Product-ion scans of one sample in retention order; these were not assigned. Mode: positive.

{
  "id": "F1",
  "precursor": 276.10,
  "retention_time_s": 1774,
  "mz": [148.1037,178.1581,188.9302,190.1052,192.1551,202.2055,203.1200,204.0886,206.0753,214.0739,216.1422,217.1270,218.1545,219.0986,220.1414,230.0837,231.0679,232.0956,233.0701,234.1660,240.0692,244.0963,245.0407,247.1610,248.1391,257.1727,258.0692,259.0007],
  "intensity": [7,8,7,10,7,13,7,13,7,7,23,13,11,9,7,19,12,22,18,12,8,14,8,14,20,16,100,16]
}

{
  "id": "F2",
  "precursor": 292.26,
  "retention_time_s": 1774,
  "mz": [176.1152,178.0062,192.1175,219.1233,221.0818,230.1467,232.0445,233.1170,236.1285,246.0585,247.1244,248.2572,249.0834,250.1906,251.0951,256.1021,262.2107,264.2442,265.2350,274.1250,275.1709,278.1706],
  "intensity": [4,3,3,100,3,4,7,5,5,9,5,8,3,3,3,5,3,9,5,47,15,3]
}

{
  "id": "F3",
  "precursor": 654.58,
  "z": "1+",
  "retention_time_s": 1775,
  "mz": [264.1187,279.3331,299.3114,319.2354,342.9422,350.8638,355.3136,364.4000,375.3611,464.3775,465.0842,474.4385,491.3593,527.3829,533.3122,536.4799,552.3787,565.2053,566.2477,569.8271,578.4699,585.4973,610.1707,611.0878,624.1069,631.6458,636.4221,637.2534],
  "intensity": [24,22,34,21,20,27,29,26,24,20,19,26,40,95,34,20,18,22,20,40,19,20,42,20,25,23,100,70]
}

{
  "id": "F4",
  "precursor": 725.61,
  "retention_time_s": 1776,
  "mz": [377.1995,400.1251,401.1949,407.2873,411.2983,429.2630,430.4969,431.1538,445.5373,449.1195,473.3762,494.8249,523.3570,538.2667,583.3424,597.4423,608.4139,609.5796,618.4883,635.2819,657.3776,665.2427,666.9105,679.1185,681.5819,683.3594,689.2883,707.3829],
  "intensity": [6,4,6,12,7,9,10,100,5,16,14,7,4,4,6,8,6,6,6,4,4,5,4,7,7,8,10,45]
}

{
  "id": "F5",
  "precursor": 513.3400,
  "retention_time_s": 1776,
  "mz": [241.1142,243.0687,251.1626,268.0061,325.0824,331.0393,339.0697,343.2152,384.3517,385.1705,421.3250,428.1263,432.9485,441.2710,451.2721,454.2349,455.3516,467.1642,469.3883,470.3819,472.2525,477.3375,483.4655,485.2284,486.1879,488.4782,495.1927,496.0533],
  "intensity": [8,7,6,6,11,8,8,5,7,17,6,8,6,8,18,9,13,13,43,24,6,6,16,14,22,5,100,32]
}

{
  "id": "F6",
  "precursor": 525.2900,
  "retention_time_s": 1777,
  "mz": [335.2043,346.9473,364.2404,378.1889,387.3317,434.1578,436.3720,443.1978,454.0810,457.2335,464.5656,465.2375,466.2951,468.1070,479.1938,481.3370,482.1734,488.4592,489.0138,489.5203,495.3100,496.6986,497.2332,498.2952,506.4621,507.1905,508.2799,525.2955],
  "intensity": [2,1,2,3,2,1,2,2,2,2,2,2,3,3,9,10,3,1,1,2,2,2,3,3,3,23,7,100]
}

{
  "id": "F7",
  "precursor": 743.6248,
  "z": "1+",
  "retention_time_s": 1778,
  "mz": [283.2357,318.2622,343.3141,355.3069,356.1928,385.0690,404.3299,407.2407,445.4577,514.2921,544.3150,571.0928,577.6720,579.4871,605.4751,616.3205,629.3472,651.3136,658.1979,671.2569,679.4263,685.4735,697.2036,699.2926,700.2280,725.4528,726.3516,727.4233],
  "intensity": [13,15,18,11,14,13,17,14,35,16,11,13,20,12,39,17,17,12,16,12,28,28,14,44,11,100,37,34]
}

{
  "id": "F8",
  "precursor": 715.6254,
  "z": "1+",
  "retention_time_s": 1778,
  "mz": [290.9570,301.2249,337.0277,346.3629,404.0808,410.1256,449.3140,553.1741,562.2375,567.0848,573.4493,576.4778,579.3510,587.1176,587.9503,589.2748,595.1876,601.1613,627.6235,635.4807,647.2482,657.2952,669.1158,670.2950,671.3242,685.4031,697.2501,698.3070],
  "intensity": [25,17,25,21,36,16,25,29,16,16,20,17,20,18,62,17,27,14,20,16,21,87,29,26,31,36,100,66]
}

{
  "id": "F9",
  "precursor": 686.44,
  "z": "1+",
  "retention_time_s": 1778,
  "mz": [372.0994,378.8499,380.3371,437.1254,445.4437,496.1688,498.3787,540.1668,544.9766,559.2477,570.4714,572.8788,598.5135,602.4400,603.4578,609.3569,622.3963,626.1940,639.3595,639.8775,640.4728,641.3746,642.2792,643.3911,644.6041,667.9138,668.5042,669.3790],
  "intensity": [48,49,66,31,45,43,29,31,58,90,77,28,33,29,43,32,28,45,40,92,40,66,63,58,57,78,85,100]
}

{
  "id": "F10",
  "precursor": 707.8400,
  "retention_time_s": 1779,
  "mz": [227.1620,329.0896,393.0515,415.1663,423.0026,475.2713,487.0775,524.0355,567.2008,579.3691,586.9405,587.4508,588.6154,603.3750,619.4216,643.9323,659.3771,663.3987,664.1888,665.5239,671.3128,677.3216,689.3133,690.0869,690.6082],
  "intensity": [4,3,3,4,4,4,8,4,4,8,4,100,28,5,3,3,4,17,6,4,4,6,16,6,6]
}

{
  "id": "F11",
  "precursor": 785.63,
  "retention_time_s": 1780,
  "mz": [282.1071,329.0949,338.2076,367.4070,372.2682,377.2497,429.3087,451.7517,511.3477,533.4863,572.3977,639.1881,682.4327,683.2151,685.2621,686.9480,694.5552,716.7997,717.4038,725.4619,726.1525,727.5731,743.5568,749.0305,754.4028,757.6263,767.2025,767.7135],
  "intensity": [43,24,42,27,29,25,33,26,31,40,22,53,25,100,26,22,22,85,50,47,46,75,71,75,23,24,60,35]
}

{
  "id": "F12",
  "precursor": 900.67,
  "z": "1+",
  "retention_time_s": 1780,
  "mz": [272.7659,341.0438,388.0294,398.1979,426.1189,443.3686,452.1130,462.1048,502.4140,527.3355,543.1570,549.0021,550.1611,573.4537,605.1883,708.8210,719.6252,751.5187,755.4140,784.4919,826.4992,840.6389,853.8910,854.5305,856.4968,862.2548,868.1985,882.0231],
  "intensity": [38,24,22,100,20,21,39,45,22,50,35,53,28,36,50,34,59,51,46,61,28,72,40,36,81,56,41,91]
}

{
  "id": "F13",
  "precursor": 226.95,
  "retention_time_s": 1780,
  "mz": [90.9056,138.0893,139.0817,140.0901,142.0524,151.0825,158.8706,163.9688,166.0076,166.9729,168.0907,180.0683,181.9696,183.1064,184.1634,185.1623,185.9295,191.1857,194.1620,195.1292,198.1620,199.0589,208.1620,209.0717,210.1537,211.0503,212.1759],
  "intensity": [13,4,6,4,4,4,100,5,10,11,6,6,4,8,18,7,8,3,4,8,22,17,32,31,13,6,7]
}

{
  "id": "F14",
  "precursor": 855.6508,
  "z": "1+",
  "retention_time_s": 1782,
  "mz": [414.4129,421.1181,426.1810,441.1078,449.1405,505.5077,507.1826,521.5732,526.9482,581.4877,655.8347,685.5087,705.3898,718.5248,727.6705,755.4865,765.0348,770.5081,785.5890,809.1065,810.0443,813.6452,817.1996,819.2878,827.2311,837.3715,838.7375,843.1616],
  "intensity": [39,25,26,46,32,56,25,28,34,28,61,29,27,100,26,38,28,27,26,63,53,59,30,60,43,55,49,31]
}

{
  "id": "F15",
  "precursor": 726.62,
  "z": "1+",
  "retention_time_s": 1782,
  "mz": [342.3399,362.2729,370.4024,384.3222,390.2338,396.2874,401.8810,431.2257,432.1211,446.1388,449.1371,450.1740,454.3028,456.2414,474.2762,478.3036,491.9346,538.4630,586.4689,638.5607,640.5942,652.3044,671.3895,679.9952,680.7810,682.4075,683.9195,708.3196],
  "intensity": [10,20,9,13,6,16,9,43,100,9,15,13,8,6,38,9,10,7,8,8,16,11,8,15,11,8,33,33]
}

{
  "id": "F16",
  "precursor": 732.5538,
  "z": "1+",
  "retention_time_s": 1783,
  "mz": [258.9071,325.0753,340.6760,385.0820,412.3463,415.1360,426.4050,433.2598,434.2320,436.3435,441.3904,444.4490,465.3247,469.3401,478.3806,496.0017,496.5970,518.7829,542.4198,604.5698,605.9394,644.6380,664.0162,687.3100,688.5685,695.0214,714.3141,715.2763],
  "intensity": [14,14,16,11,11,20,17,15,11,22,20,12,16,12,25,20,34,18,12,26,23,17,16,12,13,16,100,23]
}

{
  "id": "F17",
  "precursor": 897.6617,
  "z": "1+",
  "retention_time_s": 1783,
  "mz": [342.2445,386.3137,459.2338,464.8984,491.3222,494.0581,506.8301,548.0765,588.2217,599.1379,641.2059,667.8427,693.8918,699.5601,758.5311,770.2634,771.6817,781.6718,793.2816,804.5255,808.0898,826.4795,835.2291,837.7903,839.6538,852.3496,854.6025,880.2349],
  "intensity": [29,24,24,34,26,27,18,19,28,30,46,21,25,19,22,22,51,28,64,54,28,34,76,63,38,33,41,100]
}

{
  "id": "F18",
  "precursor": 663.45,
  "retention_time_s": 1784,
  "mz": [495.2918,543.4296,544.5519,551.2057,607.2735,620.3205,645.3551],
  "intensity": [4,35,12,45,100,4,7]
}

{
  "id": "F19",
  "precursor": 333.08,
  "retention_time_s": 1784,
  "mz": [175.0054,245.3020,250.1576,259.1202,260.2068,261.0788,271.2352,272.2089,273.0412,274.2112,275.2226,276.3179,277.0997,286.2431,287.1715,288.2487,289.1479,290.1168,291.1855,292.0253,297.1203,302.3296,304.3022,305.1124,314.1402,315.0840,316.1761,318.1016],
  "intensity": [6,6,5,7,8,7,14,6,11,9,7,7,8,12,16,21,20,11,5,5,6,5,13,25,45,100,13,9]
}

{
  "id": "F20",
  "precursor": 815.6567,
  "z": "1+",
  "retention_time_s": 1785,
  "mz": [375.2937,453.1332,455.1793,505.4154,531.2355,539.0549,551.5062,557.1913,621.7150,637.6540,643.3717,655.4646,665.6243,685.6271,687.2642,695.3757,711.4496,725.3346,751.6517,757.2528,757.8554,768.4979,771.3835,773.1313,773.6512,774.8956,787.1391,797.2125],
  "intensity": [18,33,16,16,19,18,21,28,22,21,25,46,38,18,44,24,62,37,18,100,75,26,18,24,17,20,32,52]
}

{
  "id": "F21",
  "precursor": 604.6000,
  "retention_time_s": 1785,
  "mz": [355.3141,366.3399,372.1786,401.2220,402.4534,440.2260,459.3263,473.4362,477.2078,493.3395,503.4303,505.1936,536.8827,540.2863,542.2289,543.4088,545.1758,546.3258,547.3579,549.1071,558.0850,560.3109,561.2729,573.2147,576.6808,577.6141,586.2899,587.2513],
  "intensity": [19,14,25,15,15,14,17,17,28,26,26,16,28,22,16,25,48,26,25,21,24,59,44,15,37,29,47,100]
}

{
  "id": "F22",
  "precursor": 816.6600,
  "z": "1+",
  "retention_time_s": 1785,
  "mz": [356.4035,398.4178,405.1513,410.2480,438.4238,456.4866,459.1493,467.1201,470.4730,473.2583,475.2018,478.9292,504.8789,520.1154,538.2231,556.3889,582.7075,618.3129,682.3262,688.5535,712.5023,732.2312,757.8652,758.4487,772.4910,773.3620,774.4236,788.6488],
  "intensity": [9,10,9,18,15,11,10,9,13,12,11,10,14,16,13,16,19,17,17,37,12,10,12,100,14,27,33,11]
}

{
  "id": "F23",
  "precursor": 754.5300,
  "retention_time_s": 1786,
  "mz": [476.0071,571.3188,686.1458,695.3486,696.0577,700.3732,708.2192,736.3011],
  "intensity": [4,15,5,100,4,4,4,11]
}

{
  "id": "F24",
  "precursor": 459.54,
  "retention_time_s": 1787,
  "mz": [270.0666,313.0492,326.9525,358.4076,371.1854,374.3042,376.1989,387.2041,391.1626,400.1324,402.2640,413.2221,414.2968,415.2374,416.2074,418.2286,423.0349,424.3490,427.1886,428.1982,429.2557,430.1236,431.3180,432.2696,441.1456,442.2103,443.1438,450.4037],
  "intensity": [7,8,13,9,9,8,9,9,10,9,9,14,14,45,14,8,15,10,12,10,9,8,23,14,100,63,14,7]
}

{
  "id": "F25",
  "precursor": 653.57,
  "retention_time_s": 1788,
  "mz": [249.1999,271.3149,321.3162,330.2947,383.3173,449.2548,479.0782,485.2400,493.4169,516.7260,519.5110,521.3027,525.3411,526.4893,541.2704,551.1428,565.3649,570.8401,584.9091,595.3225,606.4684,609.4824,610.2706,623.3307,625.8607,634.8669,635.4390,636.3284],
  "intensity": [19,28,25,21,31,19,23,19,19,17,18,26,29,17,49,22,18,23,26,20,31,81,37,31,49,51,100,98]
}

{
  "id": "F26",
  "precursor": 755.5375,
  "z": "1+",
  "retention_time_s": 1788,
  "mz": [305.1991,315.1155,371.4575,379.2652,383.4276,398.3018,408.1783,445.1532,465.5693,478.2390,513.0306,541.6043,543.2258,545.9271,571.3018,572.5950,605.7389,627.1614,628.6104,654.2177,695.3463,696.3371,709.4987,711.2698,736.8699,737.3863,738.6850,747.4476],
  "intensity": [4,9,7,6,8,4,4,4,6,5,5,9,4,4,6,17,4,4,15,4,35,100,8,11,5,8,8,6]
}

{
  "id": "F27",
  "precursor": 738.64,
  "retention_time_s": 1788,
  "mz": [277.9411,332.0427,345.0026,363.0291,389.0084,408.4092,433.8980,440.2639,458.0716,466.0888,481.3170,519.3004,541.9836,571.2815,590.3714,610.3632,641.2300,654.4293,663.3135,666.2150,682.3476,688.4985,692.7584,694.9197,695.7670,710.3928,720.3471,721.6526],
  "intensity": [22,23,18,51,19,31,23,29,19,27,34,17,22,17,17,68,23,20,31,39,17,18,19,17,24,43,100,64]
}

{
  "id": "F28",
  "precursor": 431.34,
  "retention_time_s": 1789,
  "mz": [232.1396,258.2137,259.1420,329.1085,346.2978,359.0964,360.3027,362.3486,362.9044,367.2465,370.1708,371.1574,372.0701,373.0294,385.0475,386.3952,387.1591,388.1874,390.2979,395.3569,399.1500,400.4111,401.1248,403.2706,404.0864,412.5004,413.2354,414.2211],
  "intensity": [9,3,4,6,4,5,3,8,15,4,5,14,7,8,12,8,10,10,7,6,9,6,3,10,5,8,100,54]
}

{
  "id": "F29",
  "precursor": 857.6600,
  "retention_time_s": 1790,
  "mz": [282.2148,324.9993,366.1324,368.3455,391.2299,491.3957,497.1367,545.3145,567.4310,569.4930,583.7779,585.4937,591.3488,603.9858,695.1442,725.5761,729.6861,757.6068,767.8408,783.7583,785.6320,789.2209,799.1020,806.1323,811.4450,813.3948,815.6991,839.0989],
  "intensity": [36,23,16,17,22,49,17,22,18,32,13,32,16,26,14,99,19,35,23,17,31,25,20,31,30,26,100,40]
}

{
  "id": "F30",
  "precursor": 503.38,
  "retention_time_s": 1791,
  "mz": [192.9103,281.0947,301.1402,329.1451,344.2687,359.1846,361.0905,378.0669,416.3184,427.1375,430.0800,431.2240,435.0161,445.1743,446.3405,447.4576,448.3790,456.9800,458.0245,459.1673,460.2914,461.3175,467.2272,475.2773,485.2014,486.1214,486.6627,487.2136],
  "intensity": [42,17,13,36,12,12,11,10,11,15,12,16,17,39,13,18,13,12,10,53,16,17,20,12,100,63,14,96]
}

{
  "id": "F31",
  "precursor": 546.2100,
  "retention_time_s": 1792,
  "mz": [330.4051,337.0903,343.0641,361.1337,367.3602,385.1605,386.0989,425.2929,459.3231,462.1742,468.2934,478.2231,482.5219,483.8045,485.0283,486.2146,486.7281,487.3357,501.2239,503.3797,504.4849,510.7091,515.2183,517.2378,518.4252,527.2587,528.2375,529.3337],
  "intensity": [13,17,13,23,13,18,12,14,15,12,20,17,13,15,25,18,15,32,100,61,18,29,13,16,18,74,86,32]
}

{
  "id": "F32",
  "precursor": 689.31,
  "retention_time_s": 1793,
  "mz": [329.0727,359.1561,371.9948,381.3548,393.3479,435.7102,466.9851,488.2891,503.1686,517.2560,530.2767,553.6315,561.2101,577.1942,614.7341,629.1467,629.8669,632.4427,643.3954,644.2145,644.7580,653.6757,654.3471,660.9179,670.4626,671.4592,672.3332,679.8510],
  "intensity": [22,37,30,47,34,32,27,27,27,22,22,33,70,39,36,31,26,31,45,26,27,32,25,28,54,100,42,35]
}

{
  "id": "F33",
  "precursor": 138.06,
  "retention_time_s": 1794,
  "mz": [70.9530,82.1001,95.1153,96.0259,97.9979,110.0896,110.9088,119.9339,129.1736],
  "intensity": [6,18,11,97,8,100,13,67,19]
}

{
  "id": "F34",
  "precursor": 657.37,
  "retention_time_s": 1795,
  "mz": [212.1757,296.2374,297.0908,334.2654,363.1226,382.2699,398.3202,401.2208,475.8834,480.2421,487.8340,490.1679,494.0898,495.4039,522.3137,557.3524,558.3426,585.2224,597.2554,603.2246,610.8254,613.3707,614.3581,624.6309,629.3077,638.7747,639.3881,640.5845],
  "intensity": [15,25,13,13,20,19,15,25,16,23,20,16,14,15,18,18,13,27,21,14,25,80,36,14,29,37,100,19]
}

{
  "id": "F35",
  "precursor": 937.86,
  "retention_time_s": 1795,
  "mz": [325.0034,433.3802,463.4778,475.3306,491.2523,501.1741,504.3653,510.1700,511.1985,535.2465,589.4586,599.4723,606.4771,622.1528,623.0630,658.2598,703.7078,729.3124,757.0884,792.4463,795.7240,806.4918,869.3668,879.3560,893.1437,909.8518,919.4670,937.8611],
  "intensity": [1,1,1,1,1,1,1,1,1,1,1,1,1,1,1,1,1,1,2,1,1,1,1,1,2,2,2,100]
}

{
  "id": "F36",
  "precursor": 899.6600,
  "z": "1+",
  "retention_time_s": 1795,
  "mz": [253.0710,378.1495,449.2483,460.3985,461.1532,471.0831,498.9911,525.2311,527.4073,558.1970,591.3198,592.0018,605.3950,606.3724,631.3771,641.6593,643.6730,652.5585,671.4073,771.2334,800.9768,804.0682,831.0700,838.3644,853.4410,856.3057,863.3202,881.9210],
  "intensity": [16,16,22,43,14,19,35,21,16,26,28,21,26,14,17,15,13,19,25,55,20,14,16,20,100,21,25,22]
}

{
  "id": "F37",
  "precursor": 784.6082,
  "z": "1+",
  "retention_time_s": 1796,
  "mz": [275.7177,321.1675,382.3624,428.3064,443.9622,453.3283,459.0692,496.3037,498.4092,503.3817,547.4752,581.4465,640.3311,656.3275,659.6301,665.4891,684.1248,699.3055,710.2202,721.0923,726.0679,727.9330,738.1849,740.4513,748.3551,749.3442,765.9658,766.7180],
  "intensity": [12,11,28,21,24,38,21,13,16,13,22,11,11,26,23,14,17,15,13,13,12,26,17,12,29,13,52,100]
}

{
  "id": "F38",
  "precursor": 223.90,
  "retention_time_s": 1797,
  "mz": [121.0648,136.0911,138.1261,139.1061,151.1196,152.0516,153.0739,153.9713,154.9675,163.0753,164.0141,164.9364,167.0730,168.0144,177.0034,178.1436,179.0459,180.0200,180.9404,182.0857,182.9193,193.0348,194.1481,195.0171,196.0706,205.0638,206.1201,207.0327],
  "intensity": [7,6,6,9,9,9,14,8,8,21,29,30,8,17,11,24,25,23,14,29,45,9,13,13,25,81,100,35]
}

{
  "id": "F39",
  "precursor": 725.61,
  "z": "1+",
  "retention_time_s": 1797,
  "mz": [276.8228,341.0872,403.3731,406.3393,431.0403,431.6948,445.3732,449.1499,450.8287,459.9517,461.1097,471.0864,473.2724,507.4615,551.3962,565.4717,600.2759,643.2176,657.1314,667.4782,678.9780,679.7992,681.4534,683.3033,688.8410,689.5508,707.2867,708.5848],
  "intensity": [6,6,6,6,100,7,18,17,6,8,8,8,7,10,7,8,9,7,9,9,6,9,18,10,9,11,36,6]
}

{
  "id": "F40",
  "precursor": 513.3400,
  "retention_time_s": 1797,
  "mz": [274.9823,327.2069,337.2263,339.2537,345.9544,368.0526,390.1771,414.0980,425.3263,438.0844,439.2069,440.3513,441.1494,445.1114,451.2634,453.1344,455.1949,467.2286,468.2433,469.1721,469.9982,472.1722,477.4993,481.2258,485.2090,494.4258,495.2289,496.3194],
  "intensity": [13,11,10,20,11,15,11,12,14,13,13,13,19,15,35,11,20,16,17,32,15,11,10,19,50,14,100,63]
}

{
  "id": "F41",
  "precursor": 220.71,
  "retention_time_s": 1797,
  "mz": [121.9868,133.1316,136.1111,149.0131,149.9367,151.1273,160.0405,161.0139,162.0608,163.0283,164.1229,165.0845,174.1573,175.0132,176.0718,177.0791,177.9286,179.0570,179.8948,190.1569,190.9430,192.1157,193.1341,202.0710,203.0453,204.1284,205.1457,205.9979],
  "intensity": [11,8,7,10,11,15,11,15,26,21,17,11,10,16,22,32,32,47,8,15,10,28,19,83,100,62,32,8]
}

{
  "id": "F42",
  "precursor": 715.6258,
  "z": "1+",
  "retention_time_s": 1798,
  "mz": [209.1664,246.9100,381.2202,388.4763,435.1225,459.4099,461.2246,462.3313,481.3739,497.1597,505.3889,513.4508,522.7460,533.0253,547.1266,587.3391,595.1743,596.0607,629.7826,641.9023,647.4016,657.4449,671.4794,672.1827,679.0458,687.2363,697.4273,698.2110],
  "intensity": [18,19,15,17,23,20,28,18,27,20,17,17,17,17,16,28,47,18,35,25,48,100,23,17,40,25,70,29]
}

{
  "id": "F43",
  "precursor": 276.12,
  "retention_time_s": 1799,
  "mz": [150.0002,174.1538,176.1206,188.0501,189.1124,190.0802,202.1019,204.2035,205.1063,214.9696,216.1156,217.0505,218.2032,219.1211,220.0927,230.1144,231.1292,232.0599,234.0565,240.2639,244.2353,245.1000,246.2363,248.2963,257.1468,258.1536,259.1501,260.0882],
  "intensity": [7,10,8,8,8,12,19,11,8,10,25,18,14,9,11,23,9,29,18,11,13,6,7,17,29,100,20,11]
}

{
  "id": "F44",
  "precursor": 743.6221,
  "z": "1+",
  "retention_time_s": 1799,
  "mz": [380.1657,387.1458,403.2855,415.2429,433.2381,488.0585,492.9741,500.8852,515.7612,542.7012,543.2261,557.5197,615.2045,675.2820,681.0001,684.6141,685.6923,697.3486,698.0886,699.2065,701.2213,707.4871,708.3656,711.3496,724.9779,725.6946,726.7625,727.7092],
  "intensity": [34,43,41,38,34,34,41,27,33,46,29,28,33,34,31,49,41,49,40,45,70,47,95,29,100,50,72,40]
}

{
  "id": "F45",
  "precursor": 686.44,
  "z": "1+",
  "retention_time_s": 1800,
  "mz": [352.1936,357.3665,369.3531,395.8480,401.1798,402.0040,422.6682,470.1002,474.1748,484.1737,559.1284,559.7012,569.3245,576.1714,583.4622,589.4077,592.4852,626.2481,627.4014,629.3980,640.3167,643.4540,647.5745,655.4260,667.4962,668.3659,669.5350,676.8121],
  "intensity": [31,35,45,41,30,28,29,59,28,70,33,38,44,33,25,32,24,36,29,59,59,41,47,26,34,100,73,30]
}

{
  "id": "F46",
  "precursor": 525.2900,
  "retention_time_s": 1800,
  "mz": [277.0150,327.2180,328.2298,338.3051,371.1954,380.3286,383.3600,389.1564,397.3304,399.1223,404.0185,413.1900,420.7046,439.7536,445.6682,453.2590,464.1587,467.0703,479.0894,481.2281,482.0675,489.5333,497.5740,506.3481,507.1343,508.0842,508.8234,510.0526],
  "intensity": [8,14,8,9,7,8,9,9,10,19,12,8,9,7,8,11,19,11,12,54,7,13,13,19,100,68,15,10]
}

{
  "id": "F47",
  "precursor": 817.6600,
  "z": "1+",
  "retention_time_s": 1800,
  "mz": [282.0529,352.4192,373.4519,412.3235,447.9481,450.1561,459.2880,464.1627,521.5512,542.3185,553.0350,585.2413,603.2373,680.8921,689.2953,691.1986,722.4175,749.3351,757.6971,759.6882,770.4718,771.2485,773.3084,775.5594,780.8345,799.3187,800.0742,801.5661],
  "intensity": [18,26,16,18,18,11,14,20,21,15,27,41,17,17,25,16,13,12,20,100,16,56,72,28,17,30,22,15]
}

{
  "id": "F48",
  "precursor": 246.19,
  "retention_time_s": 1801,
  "mz": [146.9723,161.1049,161.9757,164.0264,173.9983,174.9145,175.9336,186.0179,187.0479,188.1090,190.0133,200.1475,200.9543,202.0587,203.1453,204.0930,204.9909,214.0975,215.1092,216.0940,216.9677,218.0892,219.0893,228.1111,229.1235,230.0047,231.1996,237.0795],
  "intensity": [5,6,7,8,7,6,7,14,14,11,15,11,8,30,14,22,14,4,27,5,5,23,6,100,24,6,18,6]
}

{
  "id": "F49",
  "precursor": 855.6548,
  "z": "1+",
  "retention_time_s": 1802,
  "mz": [361.1620,367.9512,381.2013,385.3591,421.3326,431.3254,466.1537,467.2862,491.2361,528.8461,537.2190,545.1165,549.1572,556.2346,583.6370,664.6472,672.7496,677.8444,679.6290,685.6340,706.6467,719.3234,785.8209,786.5837,797.6061,819.4128,837.2916,838.2112],
  "intensity": [19,16,26,28,23,17,36,27,14,19,19,16,27,17,15,31,17,21,22,46,15,100,19,29,34,16,66,30]
}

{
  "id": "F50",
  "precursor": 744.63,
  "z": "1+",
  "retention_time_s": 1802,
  "mz": [279.8840,339.3390,341.0146,348.0023,368.1136,432.9740,476.1636,489.4332,496.0787,576.3660,579.8723,603.5738,608.1096,608.6352,609.2562,614.6243,618.5502,624.5862,640.4860,656.4341,660.7264,682.4150,701.3829,702.3459,709.6885,717.1680,726.4056,727.3400],
  "intensity": [25,17,23,13,12,19,15,18,24,21,13,25,23,24,26,21,29,16,16,20,13,19,18,21,18,21,100,40]
}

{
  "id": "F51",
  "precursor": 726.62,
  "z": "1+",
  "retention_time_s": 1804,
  "mz": [346.0103,350.1468,388.0834,398.0995,404.9951,406.9128,412.3220,416.0891,431.0899,432.1226,446.3958,450.2477,498.1702,501.9771,515.3246,525.2898,535.9799,538.3851,552.2105,608.8190,640.3931,665.3617,666.2847,680.3794,682.5441,691.0335,708.1558,708.7240],
  "intensity": [15,12,13,12,15,14,13,18,57,100,20,34,13,13,13,14,12,19,22,12,17,31,22,25,29,31,56,38]
}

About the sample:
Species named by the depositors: Coral reef sea water
Instrument: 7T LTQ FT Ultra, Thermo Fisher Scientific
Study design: Dissolved organic matter in reef seawater was profiled to test how sponge metabolism changes its composition. Seawater entering (inhalant) and exiting (exhalent) two Caribbean sponge species was compared with off reef seawater.
Setting: near-shore hard bottom reef
Method: reverse phase LC, positive ESI, FT-ICR
Treatment: off reef seawater
Material: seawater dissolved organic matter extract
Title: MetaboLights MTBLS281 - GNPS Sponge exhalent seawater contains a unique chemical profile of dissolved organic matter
